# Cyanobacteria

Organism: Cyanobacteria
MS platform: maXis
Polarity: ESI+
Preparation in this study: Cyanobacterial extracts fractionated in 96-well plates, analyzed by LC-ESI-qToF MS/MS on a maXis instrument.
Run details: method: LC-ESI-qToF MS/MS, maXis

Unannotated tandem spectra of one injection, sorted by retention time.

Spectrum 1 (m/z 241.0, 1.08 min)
47.1 = 865
66.6 = 1140
79.3 = 844
86.4 = 865
88.9 = 1013
97.9 = 739
116.9 = 823
117.0 = 1076
132.2 = 739
133.1 = 739
142.9 = 1034
147.0 = 1309
153.0 = 548
161.0 = 970
163.0 = 10000
165.0 = 2173
176.3 = 823
177.2 = 823
181.0 = 949
181.0 = 2341
181.0 = 1097
201.0 = 823

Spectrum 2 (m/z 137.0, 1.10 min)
79.9 = 569
88.5 = 601
89.5 = 674
90.5 = 5322
91.0 = 537
91.5 = 548
96.5 = 516
96.8 = 611
98.0 = 5332
98.5 = 1011
99.5 = 2023
100.0 = 506
105.5 = 548
106.0 = 611
107.0 = 9790
108.0 = 590
108.5 = 1622
109.0 = 1549
109.0 = 548
110.9 = 516
111.5 = 537
115.9 = 590
116.0 = 10000
117.0 = 495
117.0 = 1096
118.0 = 537
118.5 = 959
121.0 = 443
124.0 = 569
125.0 = 1138
125.5 = 611
127.5 = 833
130.5 = 527
134.9 = 537
135.0 = 980
137.1 = 495

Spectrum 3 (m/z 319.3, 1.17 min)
50.9 = 748
52.7 = 915
85.0 = 1019
108.2 = 853
126.9 = 1102
163.0 = 10000
164.0 = 1289
165.0 = 707
166.0 = 769
167.0 = 998
180.0 = 894
181.0 = 5967
182.0 = 790
183.0 = 915
199.0 = 520
210.1 = 915
241.0 = 7422
243.0 = 936
248.9 = 915
259.0 = 831
262.9 = 1122
275.9 = 1019
293.9 = 831
305.2 = 811

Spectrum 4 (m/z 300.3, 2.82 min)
74.9 = 646
103.0 = 482
117.1 = 515
141.1 = 460
163.0 = 569
171.1 = 526
183.1 = 569
190.9 = 537
200.1 = 482
206.0 = 460
218.9 = 460
220.9 = 493
223.9 = 471
225.1 = 526
226.1 = 635
235.0 = 493
237.0 = 515
241.0 = 537
248.5 = 471
256.9 = 613
257.2 = 482
258.3 = 931
263.7 = 537
264.2 = 515
264.5 = 471
269.1 = 537
276.9 = 482
278.0 = 537
278.9 = 690
280.4 = 635
281.1 = 558
291.8 = 624
293.2 = 493
298.3 = 931
300.0 = 613
300.3 = 10000

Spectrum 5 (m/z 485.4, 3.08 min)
136.7 = 3308
163.1 = 3691
163.1 = 2922
219.0 = 3076
223.2 = 3384
227.2 = 3616
243.2 = 2693
245.1 = 3230
249.1 = 2769
275.1 = 2693
278.9 = 3000
291.2 = 2847
301.0 = 4231
320.2 = 3384
320.9 = 4153
321.2 = 2922
329.2 = 3000
331.1 = 3076
331.8 = 3308
348.9 = 3538
350.9 = 3538
392.9 = 2847
396.3 = 3999
405.1 = 3384
407.2 = 3000
407.9 = 3384
413.3 = 6152
422.1 = 3230
428.9 = 2461
429.3 = 3845
430.3 = 2230
447.2 = 3308
461.0 = 3923
466.3 = 2230
470.3 = 10000
483.3 = 4539

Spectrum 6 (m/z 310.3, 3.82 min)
62.3 = 481
67.3 = 481
99.5 = 554
132.1 = 554
163.0 = 650
170.9 = 602
175.0 = 650
192.9 = 578
207.2 = 758
214.0 = 493
216.9 = 518
230.2 = 614
231.0 = 891
233.1 = 602
233.1 = 686
237.2 = 541
241.0 = 529
244.7 = 505
244.9 = 602
248.1 = 782
248.9 = 505
250.2 = 554
251.1 = 565
259.5 = 505
260.4 = 662
265.6 = 650
278.2 = 493
281.3 = 529
282.4 = 674
287.2 = 638
291.4 = 518
292.9 = 794
301.4 = 626
308.8 = 529
310.1 = 830
310.2 = 10000

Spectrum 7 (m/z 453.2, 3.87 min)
218.2 = 634
239.0 = 620
239.1 = 649
241.0 = 782
267.1 = 605
299.9 = 561
313.2 = 649
323.4 = 561
331.2 = 546
338.9 = 634
339.9 = 708
358.9 = 561
359.2 = 516
362.8 = 605
389.2 = 708
404.5 = 782
404.7 = 737
405.2 = 649
441.5 = 605
451.2 = 723
453.2 = 10000

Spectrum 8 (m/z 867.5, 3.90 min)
130.0 = 500
332.9 = 500
453.2 = 10000
454.2 = 2957
455.2 = 1483
456.2 = 595
585.2 = 457
722.7 = 440
734.2 = 440
802.7 = 422

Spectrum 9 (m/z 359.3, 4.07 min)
104.6 = 612
106.9 = 785
159.0 = 691
164.6 = 644
170.2 = 879
170.3 = 895
181.0 = 628
186.1 = 659
187.6 = 722
187.8 = 581
199.0 = 659
220.9 = 1052
221.1 = 581
232.3 = 691
234.9 = 659
242.1 = 659
246.3 = 581
247.1 = 597
249.2 = 659
252.9 = 816
279.2 = 1005
280.0 = 659
281.0 = 769
281.2 = 644
282.9 = 816
288.9 = 1538
292.9 = 706
310.9 = 942
318.2 = 754
320.9 = 769
323.2 = 722
340.9 = 706
342.4 = 879
357.2 = 628
359.2 = 879
359.2 = 10000

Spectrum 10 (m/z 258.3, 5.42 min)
63.5 = 545
79.4 = 656
80.8 = 756
96.1 = 512
134.9 = 467
137.1 = 556
142.0 = 456
143.8 = 601
147.6 = 456
149.1 = 512
158.9 = 590
165.2 = 523
174.9 = 490
185.0 = 478
185.9 = 712
191.2 = 500
194.0 = 601
198.9 = 567
200.9 = 490
205.1 = 478
207.2 = 534
208.2 = 567
210.5 = 590
214.9 = 467
219.6 = 656
220.9 = 534
224.5 = 679
234.3 = 801
235.0 = 590
237.0 = 690
238.6 = 623
246.1 = 500
255.4 = 467
256.3 = 979
258.0 = 500
258.3 = 10000

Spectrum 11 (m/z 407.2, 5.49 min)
133.1 = 789
157.0 = 526
174.0 = 514
177.6 = 627
182.9 = 489
188.8 = 489
221.0 = 664
226.9 = 576
235.2 = 476
245.1 = 677
273.9 = 551
275.5 = 639
281.6 = 627
291.6 = 652
292.0 = 576
296.1 = 464
301.2 = 652
309.6 = 564
310.9 = 464
325.7 = 589
328.0 = 589
328.1 = 476
334.1 = 627
335.9 = 476
360.9 = 1015
372.6 = 551
374.9 = 652
385.0 = 652
386.0 = 526
387.4 = 589
390.5 = 526
393.9 = 614
402.3 = 514
405.3 = 476
407.2 = 10000
407.3 = 852

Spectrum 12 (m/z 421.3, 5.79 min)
77.2 = 721
87.6 = 481
135.0 = 557
147.0 = 721
193.9 = 595
203.1 = 532
220.9 = 557
221.1 = 620
236.4 = 557
238.1 = 506
259.9 = 557
279.6 = 620
281.9 = 519
288.9 = 595
292.2 = 506
296.9 = 519
300.9 = 481
308.9 = 608
309.1 = 557
310.2 = 506
312.0 = 544
312.9 = 506
321.1 = 595
321.2 = 658
333.1 = 506
344.8 = 810
351.9 = 646
353.1 = 532
355.5 = 608
360.9 = 633
368.5 = 684
373.2 = 481
390.5 = 595
418.2 = 481
421.0 = 506
421.2 = 10000

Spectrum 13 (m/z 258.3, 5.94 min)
47.8 = 640
113.0 = 717
123.1 = 686
125.1 = 656
129.4 = 656
133.1 = 610
135.1 = 640
140.1 = 671
150.5 = 823
160.1 = 610
161.1 = 625
163.1 = 701
175.2 = 869
180.0 = 732
181.1 = 823
184.2 = 717
204.4 = 610
205.1 = 656
207.2 = 1021
213.9 = 671
216.6 = 686
216.9 = 610
223.9 = 900
234.9 = 671
239.0 = 640
240.3 = 793
242.6 = 717
244.7 = 778
246.9 = 640
249.2 = 625
254.6 = 686
256.1 = 640
256.3 = 1906
256.3 = 2561
258.2 = 839
258.3 = 10000

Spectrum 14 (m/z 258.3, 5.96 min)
64.7 = 683
82.8 = 709
96.5 = 602
109.1 = 576
128.1 = 589
129.1 = 817
131.1 = 549
150.4 = 629
151.1 = 656
152.4 = 589
165.0 = 562
165.2 = 629
181.0 = 736
189.0 = 670
193.9 = 696
206.1 = 629
207.2 = 910
208.4 = 683
210.1 = 643
213.7 = 803
223.1 = 549
224.9 = 750
226.1 = 643
233.1 = 736
234.9 = 776
235.0 = 696
238.1 = 750
238.2 = 589
240.3 = 950
252.9 = 696
256.1 = 562
256.3 = 937
256.3 = 2048
258.2 = 670
258.2 = 723
258.3 = 10000

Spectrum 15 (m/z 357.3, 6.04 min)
115.0 = 676
125.0 = 599
140.0 = 737
173.0 = 692
175.4 = 845
184.9 = 599
201.1 = 660
201.8 = 645
210.1 = 645
220.9 = 1398
223.6 = 660
241.9 = 599
245.0 = 753
256.3 = 676
260.3 = 614
264.9 = 845
279.2 = 1121
280.9 = 645
288.9 = 2012
290.2 = 753
292.9 = 645
293.9 = 676
294.9 = 599
295.8 = 614
297.9 = 676
299.1 = 630
303.9 = 768
309.2 = 768
310.2 = 692
311.2 = 692
327.4 = 784
328.2 = 799
339.3 = 630
355.2 = 692
355.3 = 1752
357.2 = 10000

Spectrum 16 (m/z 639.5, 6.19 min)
166.0 = 919
199.1 = 1169
227.0 = 835
243.1 = 835
303.1 = 835
317.2 = 1252
321.9 = 1169
324.9 = 919
350.9 = 939
379.9 = 877
387.4 = 1169
413.3 = 898
430.8 = 835
432.8 = 877
447.2 = 919
466.2 = 960
480.8 = 835
501.8 = 856
502.9 = 877
505.2 = 1064
508.9 = 877
513.4 = 1086
517.3 = 1086
532.0 = 1420
532.3 = 1044
536.8 = 835
545.8 = 1127
555.1 = 898
556.9 = 1399
559.2 = 919
559.3 = 856
567.8 = 1107
574.8 = 835
607.8 = 1002
639.3 = 919
639.4 = 10000

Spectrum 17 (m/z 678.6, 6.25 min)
118.1 = 5571
174.6 = 5288
226.3 = 6001
247.2 = 6284
289.1 = 4570
337.1 = 5713
386.8 = 7573
435.2 = 5142
479.3 = 6143
502.5 = 7427
518.8 = 5430
552.1 = 5000
557.8 = 6714
571.8 = 6001
577.3 = 5571
584.3 = 6001
588.8 = 6431
595.0 = 6001
614.8 = 8857
625.2 = 6143
632.8 = 5000
655.8 = 5142
661.4 = 8857
678.5 = 10000

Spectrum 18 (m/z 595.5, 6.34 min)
57.2 = 112
142.1 = 126
155.1 = 107
200.1 = 118
239.2 = 115
243.1 = 147
246.9 = 110
267.0 = 118
274.2 = 182
276.1 = 110
288.8 = 131
305.2 = 118
319.2 = 104
320.9 = 142
336.9 = 121
344.9 = 118
389.0 = 104
456.2 = 112
470.9 = 129
479.5 = 126
498.6 = 110
499.1 = 107
500.0 = 118
502.8 = 171
509.3 = 198
510.3 = 110
517.8 = 104
553.3 = 121
567.2 = 110
586.7 = 112
587.9 = 126
593.4 = 123
595.2 = 193
595.3 = 121
595.4 = 10000
595.5 = 271

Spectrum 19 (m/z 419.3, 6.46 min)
66.8 = 297
117.9 = 257
155.1 = 217
247.9 = 291
258.2 = 285
258.2 = 228
258.9 = 234
272.5 = 308
278.1 = 251
286.9 = 217
287.2 = 240
296.9 = 297
300.9 = 428
306.0 = 228
321.4 = 291
336.1 = 222
353.1 = 228
354.9 = 251
357.2 = 291
364.1 = 325
365.1 = 251
366.2 = 222
368.0 = 228
368.9 = 268
369.2 = 354
370.2 = 377
372.4 = 274
388.4 = 274
408.5 = 251
409.0 = 222
417.2 = 274
417.3 = 251
417.8 = 302
419.2 = 4131
419.3 = 10000
419.3 = 337

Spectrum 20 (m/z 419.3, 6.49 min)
76.3 = 598
124.5 = 454
126.1 = 475
140.1 = 403
164.2 = 413
231.9 = 485
241.6 = 371
251.1 = 495
258.9 = 433
261.9 = 495
275.1 = 464
282.9 = 464
288.9 = 526
292.7 = 392
293.1 = 330
306.2 = 526
313.2 = 423
333.2 = 361
346.4 = 547
350.9 = 485
358.9 = 413
363.5 = 423
370.9 = 382
372.1 = 495
372.9 = 361
381.5 = 382
383.7 = 371
399.0 = 536
417.2 = 320
419.1 = 516
419.2 = 1538
419.3 = 10000
419.4 = 423

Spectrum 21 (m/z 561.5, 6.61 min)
160.0 = 793
165.1 = 1008
199.1 = 744
214.9 = 959
220.9 = 744
235.1 = 728
242.9 = 728
288.9 = 1306
291.1 = 661
294.1 = 859
323.7 = 694
331.2 = 992
351.4 = 810
356.9 = 645
375.0 = 760
417.9 = 677
419.2 = 1025
424.9 = 1670
429.8 = 694
436.8 = 728
449.0 = 677
458.3 = 694
459.4 = 843
459.8 = 661
467.8 = 710
497.8 = 959
501.0 = 810
501.8 = 760
505.0 = 926
520.3 = 694
522.9 = 677
527.8 = 677
545.0 = 843
558.3 = 661
559.2 = 645
561.4 = 10000

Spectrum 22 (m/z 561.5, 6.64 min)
150.1 = 550
161.0 = 840
220.9 = 1649
221.2 = 534
226.9 = 1130
242.9 = 657
266.2 = 595
271.5 = 748
278.3 = 580
288.9 = 1649
338.9 = 626
356.8 = 947
378.9 = 672
415.2 = 626
424.9 = 977
430.9 = 626
444.9 = 718
463.9 = 641
466.8 = 870
469.9 = 580
485.8 = 916
490.8 = 550
491.8 = 565
493.8 = 641
494.1 = 611
499.0 = 580
502.8 = 641
519.3 = 550
521.2 = 794
558.4 = 703
559.1 = 595
559.2 = 1008
559.3 = 595
559.3 = 565
561.2 = 611
561.4 = 10000

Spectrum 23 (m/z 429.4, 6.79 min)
159.0 = 1080
161.4 = 562
164.7 = 450
195.0 = 652
220.9 = 574
226.9 = 1484
228.0 = 551
229.0 = 416
251.1 = 405
262.9 = 461
278.9 = 439
303.0 = 607
303.9 = 416
314.3 = 607
321.2 = 529
330.9 = 428
331.2 = 450
334.9 = 472
339.4 = 461
342.5 = 484
352.3 = 405
368.2 = 472
371.2 = 518
372.1 = 484
375.9 = 698
383.9 = 596
385.5 = 450
385.9 = 922
386.2 = 529
386.7 = 416
404.2 = 495
408.8 = 428
420.9 = 484
424.2 = 416
427.3 = 450
429.3 = 10000

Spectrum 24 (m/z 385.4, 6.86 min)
108.3 = 516
130.5 = 477
180.0 = 606
202.4 = 813
211.1 = 477
214.9 = 594
225.1 = 555
231.1 = 645
244.9 = 813
256.9 = 542
270.3 = 439
270.3 = 645
270.9 = 490
271.3 = 1019
273.4 = 452
283.9 = 452
291.8 = 529
305.0 = 516
316.2 = 464
323.2 = 464
324.4 = 594
337.4 = 581
338.9 = 477
339.9 = 555
343.0 = 555
366.9 = 620
379.0 = 490
383.2 = 826
383.3 = 568
383.3 = 477
385.2 = 503
385.3 = 10000
385.4 = 671

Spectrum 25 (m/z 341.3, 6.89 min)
63.3 = 542
106.1 = 994
143.1 = 516
155.1 = 555
191.0 = 464
208.1 = 516
240.2 = 477
240.2 = 658
251.9 = 490
270.0 = 503
275.1 = 594
279.2 = 568
295.9 = 464
299.9 = 542
302.1 = 503
310.9 = 684
339.1 = 490
339.2 = 568
341.3 = 10000

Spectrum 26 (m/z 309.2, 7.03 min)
111.0 = 773
112.0 = 660
168.2 = 899
169.0 = 660
175.6 = 731
184.3 = 674
197.0 = 731
204.9 = 646
206.1 = 646
216.4 = 674
221.1 = 731
231.1 = 604
232.1 = 604
232.9 = 731
233.8 = 576
239.1 = 646
242.9 = 660
248.1 = 590
253.0 = 731
253.3 = 927
259.0 = 576
262.1 = 548
266.6 = 632
267.2 = 1025
268.9 = 745
270.3 = 562
285.9 = 688
288.9 = 801
290.9 = 548
300.7 = 576
307.2 = 1910
307.2 = 632
307.3 = 843
309.1 = 1714
309.2 = 1096
309.2 = 10000

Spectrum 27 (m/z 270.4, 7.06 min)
47.4 = 321
55.8 = 300
56.1 = 335
63.1 = 279
68.1 = 321
71.0 = 349
72.6 = 384
76.7 = 335
76.9 = 496
94.1 = 356
104.0 = 384
119.1 = 300
125.6 = 370
133.1 = 272
141.0 = 370
141.1 = 342
141.3 = 293
171.9 = 391
176.1 = 412
178.6 = 356
183.0 = 370
185.0 = 405
193.1 = 363
193.2 = 342
202.2 = 363
206.9 = 314
211.9 = 377
212.7 = 293
221.9 = 279
229.2 = 356
231.8 = 293
235.8 = 321
252.4 = 293
255.2 = 279
266.5 = 307
270.3 = 10000

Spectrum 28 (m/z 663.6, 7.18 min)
159.0 = 431
191.0 = 571
207.9 = 466
237.2 = 490
288.9 = 466
359.2 = 466
429.9 = 536
469.9 = 478
489.8 = 548
497.3 = 431
508.8 = 431
514.9 = 490
529.0 = 431
549.8 = 490
564.1 = 478
571.8 = 501
579.3 = 490
580.8 = 454
584.8 = 454
586.8 = 431
589.7 = 490
589.7 = 548
592.8 = 466
597.8 = 431
600.0 = 431
603.8 = 454
609.3 = 443
616.0 = 431
616.8 = 513
617.7 = 454
620.8 = 501
630.0 = 490
653.7 = 454
661.4 = 525
663.5 = 10000
663.6 = 513

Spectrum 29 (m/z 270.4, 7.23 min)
63.8 = 464
97.0 = 509
109.1 = 396
117.9 = 453
128.9 = 588
133.1 = 532
140.1 = 486
141.0 = 396
151.1 = 509
155.1 = 407
159.0 = 498
160.1 = 339
178.9 = 509
188.9 = 486
189.5 = 724
198.0 = 475
201.1 = 520
205.0 = 622
208.4 = 554
213.5 = 565
219.9 = 577
226.9 = 577
227.2 = 407
234.4 = 441
237.9 = 419
239.6 = 532
242.9 = 464
244.9 = 441
248.0 = 498
249.9 = 430
251.2 = 543
253.1 = 453
254.9 = 475
261.4 = 622
270.3 = 10000
270.4 = 792

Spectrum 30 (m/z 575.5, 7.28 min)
129.0 = 747
174.0 = 546
226.9 = 618
228.5 = 603
235.1 = 575
273.1 = 517
278.2 = 603
279.1 = 675
293.1 = 517
306.1 = 560
322.9 = 503
323.2 = 704
341.0 = 560
344.7 = 632
346.9 = 575
350.9 = 546
356.9 = 646
358.5 = 517
360.3 = 532
382.8 = 646
386.3 = 675
404.6 = 632
441.3 = 704
442.3 = 646
447.7 = 862
450.8 = 589
450.9 = 532
481.2 = 575
509.1 = 618
514.9 = 632
520.8 = 546
531.9 = 532
535.8 = 575
552.8 = 733
564.0 = 646
575.4 = 10000

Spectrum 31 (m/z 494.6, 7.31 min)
45.5 = 708
97.6 = 944
98.0 = 692
111.1 = 708
135.1 = 826
220.9 = 809
226.9 = 1147
237.2 = 860
242.3 = 725
262.9 = 692
270.3 = 944
280.2 = 692
288.9 = 2242
292.9 = 961
315.0 = 692
356.9 = 1299
362.9 = 1012
364.2 = 708
367.8 = 692
370.8 = 1028
374.9 = 708
381.3 = 843
382.3 = 725
382.3 = 674
391.9 = 692
411.0 = 793
414.2 = 674
418.9 = 1147
427.3 = 708
428.9 = 759
433.3 = 708
434.9 = 692
456.4 = 692
473.3 = 776
492.3 = 708
494.6 = 10000

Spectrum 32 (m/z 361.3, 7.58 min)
153.0 = 2833
159.0 = 4556
171.1 = 1999
178.3 = 2333
200.1 = 2611
226.9 = 2444
249.2 = 2888
250.1 = 3498
266.6 = 3389
275.2 = 1444
280.1 = 2278
280.9 = 3221
281.0 = 2056
281.2 = 1999
286.2 = 2110
286.3 = 2389
288.3 = 2389
291.5 = 2444
292.9 = 2500
295.2 = 2444
300.9 = 2333
305.1 = 1999
315.2 = 3720
317.2 = 2389
325.5 = 2777
328.2 = 2221
333.1 = 2888
338.9 = 2555
339.2 = 2221
344.9 = 3166
359.1 = 2333
359.1 = 1945
359.2 = 5332
361.2 = 3611
361.2 = 10000

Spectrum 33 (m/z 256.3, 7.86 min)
49.4 = 238
61.2 = 209
64.5 = 262
85.5 = 218
87.1 = 252
95.3 = 238
97.1 = 301
110.1 = 238
121.5 = 213
127.1 = 242
135.1 = 665
144.7 = 257
148.3 = 262
149.1 = 228
163.1 = 209
170.8 = 218
175.6 = 228
177.1 = 267
185.0 = 267
189.0 = 247
195.9 = 325
208.6 = 272
213.9 = 422
223.4 = 276
223.6 = 233
228.5 = 252
229.0 = 257
231.9 = 480
233.0 = 238
237.1 = 257
237.9 = 228
238.1 = 291
238.3 = 272
254.2 = 301
256.2 = 213
256.3 = 10000

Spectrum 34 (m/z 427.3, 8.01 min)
63.0 = 388
115.1 = 425
167.1 = 729
182.8 = 490
184.9 = 397
202.6 = 406
220.9 = 1163
226.9 = 434
226.9 = 2642
228.3 = 341
235.2 = 360
244.0 = 388
244.9 = 443
271.2 = 351
288.2 = 351
288.9 = 1477
289.1 = 388
294.9 = 351
295.2 = 351
301.1 = 351
304.6 = 369
307.2 = 536
315.1 = 360
315.2 = 406
322.9 = 379
337.2 = 425
341.4 = 351
366.8 = 388
367.9 = 443
400.8 = 388
400.9 = 379
404.4 = 351
424.3 = 425
425.3 = 554
425.4 = 416
427.2 = 10000

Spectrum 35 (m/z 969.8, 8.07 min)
90.4 = 629
133.0 = 595
135.6 = 782
159.0 = 612
288.9 = 1411
305.2 = 731
306.6 = 714
307.2 = 10000
308.2 = 1718
309.2 = 612
311.3 = 646
362.9 = 1088
425.9 = 595
439.5 = 681
452.8 = 646
566.9 = 646
609.8 = 697
653.9 = 681
662.2 = 681
685.4 = 9966
686.4 = 3281
687.5 = 1207
688.4 = 442
735.2 = 884
744.9 = 646
839.8 = 884
866.7 = 731
883.3 = 697
892.3 = 714
900.2 = 629
928.7 = 800
929.8 = 901
967.7 = 681
969.7 = 867

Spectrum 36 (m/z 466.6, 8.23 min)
67.9 = 827
128.9 = 712
135.1 = 827
146.9 = 731
219.1 = 865
220.9 = 789
221.1 = 1000
227.0 = 769
259.9 = 769
264.2 = 731
277.1 = 769
282.9 = 884
288.9 = 558
294.2 = 712
307.2 = 692
315.2 = 692
329.2 = 1230
330.9 = 692
333.2 = 865
353.3 = 1096
368.6 = 673
373.8 = 673
404.8 = 692
422.2 = 750
423.3 = 981
424.2 = 731
431.3 = 1135
447.3 = 731
466.5 = 10000

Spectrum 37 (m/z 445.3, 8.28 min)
130.5 = 308
170.1 = 342
223.2 = 342
226.9 = 334
235.1 = 428
242.9 = 428
289.8 = 359
308.2 = 359
310.9 = 394
311.3 = 317
369.3 = 428
384.4 = 351
386.9 = 342
408.2 = 351
419.8 = 351
420.6 = 308
442.3 = 377
442.3 = 308
443.3 = 342
443.3 = 728
445.2 = 10000
445.3 = 462

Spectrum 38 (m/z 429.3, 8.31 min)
63.0 = 300
76.2 = 251
91.0 = 289
139.0 = 245
158.9 = 245
159.0 = 213
166.2 = 267
170.9 = 240
171.0 = 229
189.0 = 213
214.0 = 300
222.9 = 235
226.9 = 1324
229.0 = 294
230.6 = 218
235.8 = 240
239.6 = 256
258.0 = 224
265.8 = 218
269.0 = 256
279.9 = 273
285.0 = 235
300.9 = 229
311.0 = 240
314.9 = 251
331.1 = 273
356.2 = 213
362.9 = 414
363.1 = 245
370.5 = 240
380.7 = 300
408.6 = 267
426.9 = 267
427.2 = 229
427.3 = 338
429.2 = 10000

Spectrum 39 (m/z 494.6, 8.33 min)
181.1 = 277
194.7 = 327
199.5 = 376
203.0 = 362
209.2 = 305
214.2 = 305
222.0 = 355
224.1 = 312
227.0 = 518
244.2 = 362
245.8 = 376
288.9 = 1554
289.0 = 454
291.8 = 277
294.9 = 362
334.7 = 348
359.3 = 405
362.9 = 511
381.3 = 468
383.8 = 383
396.7 = 305
412.9 = 291
417.9 = 312
429.2 = 355
430.2 = 362
434.8 = 284
442.2 = 284
444.5 = 284
449.8 = 312
450.6 = 362
477.2 = 312
492.6 = 355
494.4 = 681
494.4 = 284
494.6 = 10000
494.8 = 320

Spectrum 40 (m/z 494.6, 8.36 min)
133.1 = 260
148.4 = 221
159.0 = 221
180.3 = 227
220.9 = 265
227.0 = 1591
228.2 = 254
248.9 = 232
262.9 = 221
288.9 = 823
289.9 = 249
290.9 = 227
294.9 = 243
325.3 = 227
356.9 = 221
360.9 = 298
362.9 = 276
362.9 = 221
382.3 = 227
387.4 = 254
408.8 = 232
411.0 = 221
412.9 = 265
418.9 = 232
419.3 = 293
425.3 = 221
427.0 = 249
429.2 = 249
434.5 = 271
448.2 = 271
461.3 = 320
491.3 = 298
492.2 = 304
492.5 = 370
494.3 = 376
494.6 = 10000
